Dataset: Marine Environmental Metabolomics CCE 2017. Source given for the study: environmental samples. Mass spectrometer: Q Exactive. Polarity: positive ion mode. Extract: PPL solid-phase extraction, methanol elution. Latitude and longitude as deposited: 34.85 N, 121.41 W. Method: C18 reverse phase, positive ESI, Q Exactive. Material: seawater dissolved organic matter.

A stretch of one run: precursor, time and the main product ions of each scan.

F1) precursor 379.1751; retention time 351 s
m/z: 213.1274,227.1432,255.1384,269.1537,273.1488,287.1642,297.1483,301.1433,315.1590,333.1703,343.1545,361.1277,361.1653,379.1756
RA: 0.27,0.29,0.28,0.43,0.29,0.29,0.44,0.25,0.77,0.45,0.61,0.28,0.76,1.00

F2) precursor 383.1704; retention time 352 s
m/z: 171.1162,231.1383,241.1223,255.1383,259.1328,273.1486,283.1329,301.1432,305.1385,319.1541,329.1386,337.1655,347.1495,365.1605
RA: 0.32,0.32,0.33,0.42,0.52,0.62,0.40,1.00,0.34,0.93,0.38,0.44,0.89,0.81

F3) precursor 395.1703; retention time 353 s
m/z: 159.1171,171.1171,267.1381,271.1326,285.1483,289.1432,303.1587,313.1433,331.1544,341.1389,349.1661,359.1494,377.1598,395.1693
RA: 0.31,0.33,0.34,0.37,0.58,0.31,0.42,0.66,0.98,0.36,0.44,0.70,0.87,1.00

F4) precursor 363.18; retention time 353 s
m/z: 171.1167,257.1542,271.1330,271.1693,281.1534,285.1489,299.1278,299.1641,317.1384,317.1749,327.1598,345.1328,345.1706,363.1812
RA: 0.24,0.26,0.34,0.37,0.26,0.25,0.38,0.64,0.32,0.39,0.48,0.43,0.81,1.00

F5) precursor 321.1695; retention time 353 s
m/z: 159.1171,171.1170,201.1275,215.1431,229.1234,229.1585,257.1173,257.1537,275.1284,275.1642,285.1483,303.1221,303.1588,321.1700
RA: 0.32,0.37,0.39,0.34,0.32,0.37,0.29,0.71,0.41,0.69,0.41,0.36,0.87,1.00

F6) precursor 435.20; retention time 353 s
m/z: 157.1012,195.1165,283.1325,311.1647,325.1424,325.1797,353.1378,353.1756,371.1460,371.1889,389.1578,399.1834,417.1528,417.2009
RA: 0.52,0.54,0.59,0.55,0.57,0.73,0.60,0.93,0.87,0.79,0.90,0.90,1.00,1.00

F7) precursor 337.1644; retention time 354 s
m/z: 159.1171,171.1170,185.1325,213.1281,217.1227,227.1429,231.1381,245.1535,255.1381,273.1484,291.1590,301.1432,319.1541,337.1642
RA: 0.36,0.34,0.35,0.37,0.37,0.37,0.54,0.52,0.50,0.86,0.61,0.64,1.00,0.93

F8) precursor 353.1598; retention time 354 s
m/z: 157.1009,159.1169,201.1275,229.1227,243.1381,247.1328,261.1489,271.1331,289.1434,307.1528,317.1385,317.1746,335.1490,353.1593
RA: 0.34,0.32,0.31,0.39,0.65,0.33,0.33,0.50,1.00,0.52,0.81,0.31,0.84,0.60

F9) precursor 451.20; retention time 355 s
m/z: 93.0699,107.0855,109.0649,123.0803,161.0962,323.1628,341.1744,369.1701,387.1812,397.1642,415.1726,433.1474,433.1943,447.3458
RA: 0.47,0.56,0.48,0.55,0.57,0.53,0.67,1.00,0.95,0.46,0.90,0.65,0.56,0.78

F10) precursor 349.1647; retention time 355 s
m/z: 157.1012,171.1170,197.1326,229.1225,239.1434,243.1379,257.1539,267.1377,285.1125,285.1485,303.1587,313.1430,331.1546,349.1652
RA: 0.27,0.26,0.24,0.23,0.22,0.27,0.47,0.25,0.22,0.63,0.62,0.34,0.73,1.00

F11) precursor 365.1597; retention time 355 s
m/z: 171.1171,227.1433,241.1221,255.1385,273.1487,283.1331,301.1433,301.1795,319.1544,329.1381,329.1750,347.1492,347.1870,365.1591
RA: 0.26,0.31,0.29,0.35,0.37,0.35,0.67,0.30,0.50,0.43,0.28,0.68,0.32,1.00

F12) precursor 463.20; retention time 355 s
m/z: 109.0649,109.1012,135.0805,215.1076,229.1230,339.1599,353.1746,381.1685,399.1791,417.1919,427.1686,445.1866,447.3454,463.2040
RA: 0.19,0.21,0.20,0.18,0.19,0.18,0.26,0.28,0.34,0.26,0.26,0.35,0.35,1.00

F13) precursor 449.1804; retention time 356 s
m/z: 95.0856,107.0856,133.1014,367.1535,367.1941,385.1586,385.2016,403.1755,413.1586,413.1973,431.1624,431.2125,447.3465,449.1767
RA: 0.14,0.14,0.14,0.17,0.22,0.22,0.16,0.15,0.18,0.17,0.28,0.19,0.29,1.00

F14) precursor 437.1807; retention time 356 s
m/z: 133.1014,157.1012,171.1175,281.1532,309.1488,327.1595,355.1546,373.1648,391.1756,401.1542,401.1980,419.1637,419.2108,437.1800
RA: 0.23,0.24,0.23,0.24,0.23,0.32,0.39,0.49,0.23,0.36,0.23,0.36,0.24,1.00

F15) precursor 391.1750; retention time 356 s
m/z: 149.0235,167.0341,197.1327,239.1431,281.1533,285.1488,299.1639,309.1482,327.1593,345.1699,355.1545,373.1265,373.1655,391.1749
RA: 1.00,0.09,0.06,0.07,0.09,0.08,0.09,0.10,0.16,0.12,0.12,0.06,0.21,0.45

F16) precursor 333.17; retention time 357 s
m/z: 157.1012,171.1169,213.1285,241.1225,241.1589,255.1124,269.1179,269.1537,287.1282,287.1642,297.1483,315.1220,315.1591,333.1703
RA: 0.20,0.23,0.19,0.19,0.25,0.36,0.20,0.42,0.23,0.50,0.27,0.28,0.58,1.00

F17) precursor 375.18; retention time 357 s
m/z: 157.1014,242.1757,255.1380,269.1535,283.1694,311.1277,311.1638,315.1596,329.1379,329.1756,339.1595,357.1327,357.1707,375.1816
RA: 0.17,0.31,0.17,0.19,0.21,0.17,0.42,0.18,0.19,0.34,0.22,0.32,0.46,1.00

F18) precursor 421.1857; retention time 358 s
m/z: 157.1012,251.1438,293.1534,297.1484,311.1635,315.1590,329.1756,339.1599,357.1705,367.1543,375.1817,385.1636,403.1762,421.1917
RA: 0.16,0.15,0.16,0.21,0.28,0.19,0.16,0.37,0.42,0.19,0.29,0.34,0.51,1.00

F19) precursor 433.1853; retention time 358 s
m/z: 107.0858,171.1171,199.1123,295.1689,309.1487,323.1641,327.1599,341.1757,351.1597,369.1702,387.1819,397.1613,415.1754,433.1909
RA: 0.13,0.13,0.13,0.17,0.16,0.16,0.14,0.15,0.20,0.26,0.20,0.18,0.36,1.00

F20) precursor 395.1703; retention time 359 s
m/z: 159.1169,189.0914,203.1065,243.1375,285.1487,289.1438,303.1591,313.1433,331.1543,335.1495,349.1660,359.1490,377.1588,395.1678
RA: 0.34,0.35,0.43,0.41,0.64,0.43,0.36,0.77,0.90,0.37,0.48,0.77,0.84,1.00

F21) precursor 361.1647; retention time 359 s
m/z: 157.1013,171.1172,209.1326,251.1434,255.1383,269.1538,297.1483,297.1847,301.1457,315.1585,325.1435,343.1548,343.1927,361.1643
RA: 0.11,0.11,0.11,0.11,0.18,0.23,0.29,0.13,0.12,0.42,0.19,0.38,0.11,1.00

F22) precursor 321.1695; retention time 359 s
m/z: 145.1013,171.1170,215.1435,229.1229,229.1586,243.1383,257.1176,257.1539,275.1282,275.1643,285.1483,303.1227,303.1589,321.1703
RA: 0.23,0.26,0.22,0.28,0.34,0.24,0.28,0.60,0.30,0.39,0.33,0.30,1.00,0.93

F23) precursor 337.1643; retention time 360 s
m/z: 107.0857,171.1170,185.1325,203.1068,213.1279,227.1434,231.1381,245.1536,255.1384,273.1485,291.1588,301.1435,319.1544,337.1649
RA: 0.32,0.37,0.32,0.32,0.39,0.32,0.43,0.49,0.44,1.00,0.56,0.68,1.00,0.88

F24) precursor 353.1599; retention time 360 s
m/z: 171.1171,187.1117,201.1282,229.1223,243.1385,245.1536,247.1330,261.1489,271.1331,289.1432,307.1538,317.1383,335.1492,353.1584
RA: 0.34,0.37,0.32,0.48,0.59,0.35,0.37,0.52,0.71,1.00,0.56,0.62,0.93,0.93

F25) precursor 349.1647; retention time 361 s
m/z: 157.1017,159.1170,171.1171,219.0658,239.1427,243.1385,257.1535,267.1378,285.1485,303.1588,313.1434,331.1545,331.1907,349.1649
RA: 0.25,0.23,0.26,0.24,0.27,0.33,0.47,0.26,0.73,0.60,0.44,0.89,0.28,1.00

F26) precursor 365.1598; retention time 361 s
m/z: 171.1170,213.1277,255.1382,259.1328,273.1487,283.1329,301.1431,301.1794,319.1545,329.1382,329.1752,347.1494,347.1866,365.1589
RA: 0.31,0.30,0.39,0.30,0.40,0.40,0.68,0.36,0.57,0.46,0.34,0.77,0.38,1.00

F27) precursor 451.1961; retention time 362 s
m/z: 147.0808,161.0964,313.1441,323.1642,327.1599,341.1749,351.1593,369.1693,387.1808,397.1639,405.1972,415.1760,433.1888,447.3487
RA: 0.49,0.47,0.46,0.52,0.51,0.44,0.46,1.00,0.93,0.45,0.55,0.92,0.79,0.98

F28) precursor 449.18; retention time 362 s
m/z: 107.0858,109.0650,119.0859,161.0964,339.1602,367.1539,385.1600,385.2087,413.1586,413.2049,431.1595,431.2187,447.3489,449.1775
RA: 0.18,0.14,0.14,0.15,0.17,0.15,0.20,0.17,0.17,0.18,0.17,0.20,0.22,1.00

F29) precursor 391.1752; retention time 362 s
m/z: 95.0855,149.0235,167.0340,267.1383,281.1531,285.1479,299.1645,309.1479,327.1597,345.1704,355.1541,355.1914,373.1653,391.1746
RA: 0.06,1.00,0.09,0.06,0.07,0.06,0.08,0.08,0.16,0.12,0.11,0.06,0.16,0.40

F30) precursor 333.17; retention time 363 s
m/z: 157.1012,171.1173,185.1328,227.1428,241.1222,241.1586,255.1373,269.1537,287.1281,287.1641,297.1483,315.1223,315.1590,333.1703
RA: 0.23,0.23,0.23,0.31,0.22,0.23,0.22,0.49,0.29,0.57,0.37,0.30,0.76,1.00

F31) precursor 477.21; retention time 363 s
m/z: 107.0855,109.0649,109.1013,119.0855,121.1013,135.0804,145.1013,173.0964,191.1072,395.1868,413.1963,441.1935,447.3480,459.2079
RA: 0.88,0.69,0.59,1.00,0.77,0.59,0.62,0.66,0.64,0.75,0.78,0.97,0.99,0.84

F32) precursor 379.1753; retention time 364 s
m/z: 157.1014,241.1590,255.1383,269.1537,287.1642,297.1484,301.1429,315.1222,315.1588,325.1430,333.1701,343.1543,361.1652,379.1755
RA: 0.20,0.20,0.29,0.37,0.31,0.40,0.21,0.20,0.71,0.22,0.44,0.48,0.80,1.00

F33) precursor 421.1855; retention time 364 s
m/z: 107.0855,157.1015,171.1179,293.1533,297.1488,311.1636,329.1746,339.1591,343.1548,357.1700,375.1810,385.1651,403.1748,421.1867
RA: 0.16,0.15,0.15,0.16,0.19,0.22,0.16,0.23,0.15,0.36,0.19,0.33,0.48,1.00

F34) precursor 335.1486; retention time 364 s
m/z: 159.1172,171.1169,215.1433,225.1283,229.1227,243.1380,271.1329,271.1690,289.1436,299.1276,299.1638,317.1381,317.1755,335.1479
RA: 0.24,0.22,0.20,0.20,0.26,0.38,0.45,0.33,0.61,0.25,0.30,0.58,0.42,1.00

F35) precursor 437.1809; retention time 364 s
m/z: 133.1014,157.1017,171.1169,309.1484,327.1594,355.1549,355.1900,373.1625,373.2028,391.1753,401.1532,401.2059,419.1649,437.1801
RA: 0.28,0.26,0.26,0.30,0.25,0.38,0.39,0.59,0.25,0.32,0.47,0.31,0.49,1.00

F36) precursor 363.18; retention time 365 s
m/z: 171.1171,183.1170,257.1537,271.1689,281.1531,299.1281,299.1638,303.1591,317.1382,317.1749,327.1594,345.1330,345.1706,363.1817
RA: 0.27,0.23,0.32,0.27,0.32,0.23,0.57,0.30,0.30,0.40,0.47,0.35,0.69,1.00

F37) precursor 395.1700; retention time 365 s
m/z: 171.1171,243.1386,257.1541,267.1380,271.1334,285.1478,303.1589,313.1426,331.1536,331.1909,349.1649,359.1492,377.1599,395.1680
RA: 0.35,0.38,0.33,0.37,0.35,0.64,0.44,0.69,0.97,0.34,0.54,0.64,1.00,0.96

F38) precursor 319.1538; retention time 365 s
m/z: 157.1014,159.1169,171.1170,185.1328,213.1276,227.1432,245.1533,255.1377,255.1736,273.1490,283.1693,301.1436,301.1787,319.1539
RA: 0.18,0.19,0.21,0.18,0.25,0.26,0.19,0.34,0.16,0.40,0.18,0.44,0.16,1.00

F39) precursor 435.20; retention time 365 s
m/z: 109.0650,175.1122,183.1173,307.1694,311.1644,325.1426,325.1808,353.1758,371.1481,371.1863,389.1534,399.1826,417.1536,417.1981
RA: 0.46,0.46,0.43,0.46,0.44,0.56,0.53,0.68,0.58,1.00,0.55,0.70,0.85,0.94

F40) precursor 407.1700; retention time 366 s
m/z: 269.1537,283.1331,297.1486,315.1587,325.1433,325.1805,343.1543,343.1915,361.1651,371.1451,371.1888,389.1553,389.1981,407.1680
RA: 0.15,0.18,0.28,0.21,0.24,0.19,0.39,0.22,0.25,0.21,0.21,0.39,0.18,1.00

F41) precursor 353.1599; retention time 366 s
m/z: 159.1169,201.1277,229.1232,243.1380,261.1480,271.1331,289.1435,299.1271,307.1528,317.1383,317.1750,335.1490,335.1855,353.1580
RA: 0.40,0.37,0.42,0.60,0.43,0.61,0.98,0.37,0.61,0.83,0.47,1.00,0.39,0.60

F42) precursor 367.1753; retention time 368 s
m/z: 159.1170,229.1227,243.1379,257.1533,261.1482,275.1615,285.1483,303.1222,303.1585,313.1425,321.1695,331.1541,349.1654,367.1716
RA: 0.31,0.35,0.41,0.47,0.33,0.32,0.63,0.32,1.00,0.34,0.45,0.78,0.83,0.35

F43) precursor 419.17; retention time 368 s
m/z: 157.1016,161.0968,267.1373,313.1409,327.1575,337.1788,355.1546,355.1895,373.1627,383.1426,383.1911,401.1525,401.2046,419.1665
RA: 0.09,0.09,0.09,0.09,0.12,0.09,0.14,0.14,0.12,0.11,0.10,0.21,0.16,1.00

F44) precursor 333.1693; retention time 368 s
m/z: 145.1012,157.1012,171.1171,185.1325,227.1433,241.1228,241.1592,269.1538,287.1280,287.1641,297.1483,315.1229,315.1588,333.1704
RA: 0.23,0.29,0.26,0.25,0.26,0.22,0.27,0.49,0.24,0.61,0.28,0.27,1.00,0.89

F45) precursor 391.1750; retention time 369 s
m/z: 149.0235,167.0338,267.1377,281.1533,285.1479,299.1635,309.1483,327.1591,331.1540,345.1696,355.1542,373.1647,373.2027,391.1743
RA: 1.00,0.10,0.07,0.10,0.06,0.09,0.09,0.19,0.06,0.11,0.11,0.19,0.07,0.48

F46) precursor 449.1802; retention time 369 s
m/z: 107.0855,109.0649,159.0800,171.1171,339.1588,357.1693,367.1935,385.1644,385.2026,413.1956,431.1585,431.2102,447.3451,449.1747
RA: 0.16,0.16,0.17,0.18,0.19,0.19,0.24,0.20,0.17,0.19,0.30,0.28,0.27,1.00

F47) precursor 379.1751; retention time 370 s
m/z: 227.1434,255.1382,269.1531,273.1487,287.1640,297.1483,301.1432,315.1586,325.1429,333.1700,343.1541,361.1268,361.1651,379.1743
RA: 0.21,0.29,0.41,0.24,0.31,0.45,0.25,0.74,0.22,0.45,0.56,0.21,0.84,1.00

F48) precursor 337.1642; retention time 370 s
m/z: 159.1170,171.1171,185.1328,217.1228,227.1427,231.1383,245.1539,255.1383,259.1326,273.1487,291.1591,301.1432,319.1544,337.1647
RA: 0.32,0.29,0.36,0.26,0.33,0.37,0.54,0.36,0.27,0.87,0.64,0.55,1.00,0.94

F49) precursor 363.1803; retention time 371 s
m/z: 171.1173,229.1225,243.1381,257.1538,271.1691,281.1539,299.1281,299.1636,317.1382,317.1750,327.1594,345.1328,345.1707,363.1806
RA: 0.22,0.21,0.25,0.23,0.40,0.25,0.23,0.61,0.22,0.49,0.45,0.32,0.70,1.00

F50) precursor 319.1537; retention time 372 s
m/z: 145.1012,157.1014,171.1173,185.1329,199.1124,213.1280,227.1435,231.1384,255.1382,259.1332,273.1483,301.1436,301.1794,319.1539
RA: 0.18,0.26,0.27,0.19,0.22,0.25,0.27,0.19,0.37,0.23,0.49,0.46,0.26,1.00

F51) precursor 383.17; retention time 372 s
m/z: 107.0855,119.0854,231.1381,255.1377,259.1325,273.1483,291.1589,301.1428,301.1786,319.1538,329.1378,337.1639,347.1489,365.1597
RA: 0.36,0.39,0.45,0.48,0.51,0.57,0.35,0.65,0.36,1.00,0.42,0.40,0.75,0.62

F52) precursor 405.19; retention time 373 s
m/z: 281.1539,295.1686,313.1427,313.1806,323.1642,327.1592,341.1386,341.1755,359.1498,359.1856,369.1704,387.1353,387.1812,405.1917
RA: 0.22,0.24,0.21,0.21,0.38,0.21,0.22,0.56,0.21,0.32,0.36,0.26,0.52,1.00

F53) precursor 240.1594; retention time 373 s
m/z: 84.0809,95.0854,98.0966,100.0758,124.1121,152.1435,176.1436,178.1597,194.1540,196.1697,204.1387,212.1650,222.1491,240.1595
RA: 0.02,0.01,0.03,0.02,0.03,0.01,0.04,0.02,0.15,0.07,0.03,0.07,0.18,1.00

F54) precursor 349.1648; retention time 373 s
m/z: 119.0855,145.1015,157.1010,197.1323,239.1433,243.1376,257.1539,285.1484,303.1588,313.1429,313.1794,331.1542,331.1908,349.1646
RA: 0.20,0.20,0.20,0.22,0.26,0.29,0.41,0.62,0.55,0.39,0.22,0.72,0.23,1.00

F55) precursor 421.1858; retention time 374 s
m/z: 107.0858,145.1013,171.1172,227.1081,269.1539,297.1479,311.1636,339.1591,339.1964,357.1704,375.1815,385.1628,403.1731,421.1877
RA: 0.17,0.18,0.19,0.17,0.19,0.21,0.29,0.30,0.18,0.45,0.20,0.37,0.46,1.00

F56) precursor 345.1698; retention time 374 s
m/z: 119.0854,211.1485,225.1278,239.1432,253.1587,271.1692,281.1530,285.1487,299.1636,309.1483,327.1225,327.1591,327.1956,345.1698
RA: 0.12,0.11,0.12,0.10,0.11,0.11,0.18,0.11,0.28,0.11,0.13,0.34,0.10,1.00

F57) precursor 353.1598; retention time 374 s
m/z: 159.1171,187.1119,201.1275,229.1226,243.1383,261.1489,271.1332,289.1432,307.1537,317.1383,317.1751,335.1484,335.1847,353.1609
RA: 0.43,0.39,0.49,0.43,0.74,0.49,0.66,1.00,0.69,0.58,0.53,0.94,0.45,0.58

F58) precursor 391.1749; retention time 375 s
m/z: 149.0235,157.1013,167.0338,281.1532,299.1637,309.1489,327.1594,327.1960,345.1703,355.1539,355.1916,373.1650,373.2036,391.1751
RA: 1.00,0.07,0.10,0.08,0.10,0.08,0.15,0.07,0.15,0.09,0.07,0.18,0.07,0.52

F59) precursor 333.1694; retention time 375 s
m/z: 159.1169,171.1169,173.1329,185.1324,227.1442,241.1595,259.1692,269.1539,287.1286,287.1640,297.1487,315.1222,315.1591,333.1698
RA: 0.22,0.28,0.28,0.31,0.25,0.27,0.24,0.51,0.20,0.58,0.29,0.22,0.70,1.00

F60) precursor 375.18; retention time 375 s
m/z: 209.1331,255.1379,269.1531,283.1331,283.1690,311.1271,311.1638,329.1379,329.1751,339.1600,357.1328,357.1706,357.2075,375.1798
RA: 0.15,0.13,0.16,0.13,0.24,0.17,0.34,0.18,0.27,0.23,0.21,0.44,0.13,1.00

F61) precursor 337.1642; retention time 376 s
m/z: 145.1013,159.1172,185.1327,217.1227,227.1431,231.1381,245.1539,255.1382,259.1325,273.1485,291.1589,301.1432,319.1544,337.1645
RA: 0.30,0.34,0.40,0.30,0.43,0.45,0.55,0.48,0.31,0.91,0.68,0.65,1.00,0.79

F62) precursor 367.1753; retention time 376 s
m/z: 119.0859,171.1168,215.1436,229.1225,243.1381,257.1534,275.1640,285.1485,303.1587,307.1544,321.1701,331.1545,349.1650,367.1726
RA: 0.33,0.31,0.29,0.30,0.39,0.57,0.34,0.68,1.00,0.33,0.49,0.71,0.78,0.38

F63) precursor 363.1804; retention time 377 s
m/z: 157.1015,213.1272,239.1438,253.1585,257.1534,271.1691,281.1535,299.1637,317.1385,317.1750,327.1593,345.1329,345.1702,363.1800
RA: 0.22,0.20,0.19,0.19,0.27,0.29,0.27,0.67,0.21,0.39,0.42,0.21,0.69,1.00

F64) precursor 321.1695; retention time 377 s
m/z: 145.1010,173.0964,173.1327,215.1433,229.1236,229.1588,257.1537,261.1472,275.1279,275.1641,285.1483,303.1227,303.1586,321.1697
RA: 0.28,0.28,0.31,0.27,0.29,0.28,0.67,0.33,0.34,0.54,0.54,0.27,0.93,1.00

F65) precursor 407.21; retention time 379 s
m/z: 173.0963,269.1531,297.1476,315.1593,325.1801,343.1542,343.1917,353.1751,361.1647,371.1451,371.1897,389.1544,389.2034,407.2088
RA: 0.48,0.45,0.69,0.45,0.66,1.00,0.64,0.43,0.51,0.65,0.66,0.95,0.81,0.72

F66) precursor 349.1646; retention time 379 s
m/z: 157.1012,159.1169,229.1230,239.1435,243.1379,257.1536,267.1380,285.1483,303.1588,313.1425,313.1796,331.1537,331.1907,349.1643
RA: 0.22,0.23,0.24,0.29,0.37,0.54,0.29,0.70,0.62,0.35,0.29,0.86,0.35,1.00

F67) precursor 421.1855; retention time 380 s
m/z: 199.1118,293.1531,311.1641,315.1579,329.1742,339.1595,339.1966,343.1542,357.1700,367.1549,375.1804,385.1619,403.1746,421.1864
RA: 0.17,0.19,0.24,0.21,0.19,0.40,0.17,0.16,0.45,0.15,0.29,0.43,0.44,1.00

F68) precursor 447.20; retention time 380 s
m/z: 95.0856,107.0855,119.0857,123.0803,147.0805,157.1012,173.0962,337.1787,365.1753,383.1858,401.1963,411.1803,429.1914,429.2333
RA: 0.54,0.60,0.59,0.52,0.61,0.54,0.59,0.72,0.65,1.00,0.56,0.65,0.78,0.57

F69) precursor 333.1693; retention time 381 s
m/z: 145.1013,157.1011,171.1170,185.1323,227.1435,241.1592,269.1537,287.1280,287.1638,297.1481,315.1217,315.1587,315.1955,333.1696
RA: 0.17,0.16,0.21,0.18,0.21,0.18,0.43,0.20,0.50,0.22,0.19,0.59,0.17,1.00

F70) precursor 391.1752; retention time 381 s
m/z: 149.0235,167.0339,239.1437,256.1696,281.1534,285.1483,299.1638,309.1480,327.1591,345.1706,355.1538,373.1629,373.2069,391.1743
RA: 1.00,0.10,0.06,0.14,0.07,0.06,0.05,0.06,0.14,0.11,0.10,0.16,0.08,0.48

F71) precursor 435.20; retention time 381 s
m/z: 107.0857,123.0805,133.1010,145.1013,171.1172,183.1170,325.1800,353.1746,371.1880,389.1985,399.1796,417.1497,417.1968,435.2054
RA: 0.40,0.36,0.37,0.36,0.37,0.39,0.41,0.49,0.74,0.39,0.72,0.43,0.88,1.00

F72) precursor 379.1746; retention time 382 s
m/z: 223.1482,227.1436,241.1588,251.1433,269.1535,273.1483,287.1641,297.1482,301.1432,315.1585,333.1691,343.1544,361.1643,379.1743
RA: 0.27,0.18,0.19,0.31,0.68,0.15,0.32,0.58,0.17,0.70,0.49,0.34,0.75,1.00

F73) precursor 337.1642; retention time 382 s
m/z: 157.1013,171.1169,185.1329,213.1280,217.1223,227.1430,231.1379,245.1531,255.1377,273.1483,291.1588,301.1431,319.1540,337.1634
RA: 0.44,0.30,0.34,0.27,0.28,0.30,0.39,0.46,0.32,0.78,0.63,0.63,1.00,0.88

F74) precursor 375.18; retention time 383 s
m/z: 157.1014,183.1169,199.1120,255.1386,269.1528,283.1691,293.1561,311.1636,329.1377,329.1747,339.1605,357.1328,357.1702,375.1797
RA: 0.12,0.12,0.14,0.11,0.14,0.16,0.13,0.29,0.12,0.28,0.17,0.14,0.46,1.00

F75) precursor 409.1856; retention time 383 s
m/z: 145.1014,159.1172,171.1171,243.1373,281.1531,285.1481,299.1637,327.1595,345.1702,355.1541,363.1833,373.1642,391.1755,409.1862
RA: 0.35,0.38,0.36,0.42,0.37,0.35,0.55,0.82,0.92,0.38,0.38,0.90,1.00,0.88

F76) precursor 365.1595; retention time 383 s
m/z: 171.1172,241.1221,255.1380,273.1490,283.1332,283.1692,301.1433,301.1793,319.1541,329.1382,329.1753,347.1492,347.1863,365.1578
RA: 0.35,0.36,0.44,0.45,0.39,0.47,0.87,0.56,0.69,0.79,0.63,0.85,0.62,1.00

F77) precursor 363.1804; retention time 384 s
m/z: 171.1171,239.1432,253.1580,257.1538,271.1692,281.1534,299.1277,299.1637,317.1384,317.1751,327.1595,345.1328,345.1706,363.1849
RA: 0.14,0.13,0.12,0.19,0.23,0.15,0.12,0.40,0.13,0.30,0.28,0.15,0.46,1.00

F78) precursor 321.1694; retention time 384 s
m/z: 159.1171,171.1171,173.1327,187.1120,215.1430,229.1225,229.1587,257.1540,261.1484,275.1279,275.1639,285.1479,303.1587,321.1697
RA: 0.27,0.26,0.24,0.23,0.22,0.21,0.22,0.56,0.44,0.21,0.39,0.33,0.71,1.00

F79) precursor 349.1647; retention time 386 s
m/z: 157.1016,171.1170,239.1429,243.1380,257.1539,285.1484,285.1848,289.1435,303.1588,313.1427,313.1799,331.1538,331.1907,349.1642
RA: 0.20,0.21,0.24,0.26,0.40,0.53,0.20,0.20,0.48,0.37,0.22,0.67,0.26,1.00

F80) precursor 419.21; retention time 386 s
m/z: 110.0715,133.1006,157.1010,309.1463,309.1824,327.1578,337.1782,355.1537,355.1914,373.1620,383.1465,383.1843,401.1499,401.2027
RA: 0.61,0.52,0.57,0.50,0.50,0.56,0.55,0.90,0.91,0.55,0.56,0.49,1.00,0.97

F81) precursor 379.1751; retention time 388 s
m/z: 171.1172,173.0965,227.1429,255.1383,269.1538,273.1487,287.1641,297.1486,315.1587,325.1432,333.1697,343.1544,361.1647,379.1745
RA: 0.26,0.24,0.23,0.27,0.45,0.27,0.25,0.41,0.70,0.22,0.47,0.51,0.82,1.00

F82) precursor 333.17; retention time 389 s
m/z: 145.1014,159.1167,171.1170,185.1319,227.1431,241.1586,269.1538,273.1484,287.1275,287.1638,297.1482,315.1587,315.1957,333.1693
RA: 0.17,0.16,0.18,0.16,0.18,0.22,0.39,0.18,0.19,0.44,0.25,0.65,0.15,1.00

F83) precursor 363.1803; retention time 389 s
m/z: 157.1014,171.1171,243.1376,253.1586,257.1540,271.1689,281.1533,285.1483,299.1635,303.1585,317.1748,327.1587,345.1705,363.1797
RA: 0.19,0.19,0.19,0.25,0.24,0.33,0.23,0.20,0.60,0.19,0.47,0.37,0.65,1.00

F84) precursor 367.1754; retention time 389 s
m/z: 119.0859,159.1171,175.1119,187.1122,243.1382,257.1540,275.1641,285.1483,303.1586,313.1429,321.1704,331.1540,349.1653,367.1764
RA: 0.35,0.49,0.36,0.40,0.49,0.71,0.42,0.71,1.00,0.37,0.52,0.79,0.96,0.76

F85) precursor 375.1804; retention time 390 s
m/z: 83.0858,133.1015,209.1333,269.1538,283.1335,283.1692,293.1539,311.1640,315.1590,329.1752,339.1599,357.1327,357.1703,375.1799
RA: 0.11,0.11,0.11,0.15,0.11,0.19,0.10,0.22,0.22,0.27,0.16,0.10,0.30,1.00

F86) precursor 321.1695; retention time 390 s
m/z: 145.1012,157.1015,159.1168,173.1331,215.1075,215.1430,229.1223,243.1392,257.1537,275.1642,285.1481,303.1219,303.1588,321.1697
RA: 0.30,0.27,0.31,0.27,0.27,0.26,0.28,0.34,0.60,0.57,0.53,0.29,0.92,1.00

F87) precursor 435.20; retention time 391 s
m/z: 93.0701,107.0855,109.0647,123.0807,145.1012,161.0963,183.1173,325.1790,353.1747,371.1859,389.1974,399.1795,417.1506,417.1951
RA: 0.51,0.57,0.61,0.60,0.55,0.56,0.50,0.51,0.97,1.00,0.54,1.00,0.65,0.83

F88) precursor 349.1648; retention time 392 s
m/z: 157.1013,159.1171,239.1437,243.1381,257.1541,267.1381,285.1484,285.1842,303.1588,313.1432,313.1792,331.1537,331.1909,349.1645
RA: 0.25,0.26,0.25,0.34,0.44,0.29,0.66,0.29,0.61,0.34,0.23,0.81,0.39,1.00

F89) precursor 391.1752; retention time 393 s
m/z: 119.0854,149.0235,167.0341,183.1171,285.1479,299.1640,309.1477,327.1592,327.1960,345.1703,355.1534,373.1649,373.2033,391.1742
RA: 0.06,1.00,0.10,0.05,0.05,0.06,0.05,0.09,0.07,0.09,0.06,0.16,0.06,0.39

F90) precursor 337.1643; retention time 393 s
m/z: 159.1169,171.1167,173.1327,185.1329,227.1434,231.1387,245.1539,255.1382,259.1320,273.1487,291.1592,301.1432,319.1545,337.1642
RA: 0.33,0.33,0.39,0.33,0.39,0.45,0.60,0.45,0.37,0.92,0.66,0.65,1.00,0.96

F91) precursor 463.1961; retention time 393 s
m/z: 107.0858,109.0649,119.0855,121.1014,157.1023,161.0961,353.1743,381.1699,399.1785,409.2015,427.2127,445.1840,447.3470,463.1938
RA: 0.24,0.21,0.20,0.22,0.22,0.20,0.19,0.22,0.23,0.21,0.25,0.26,0.31,1.00
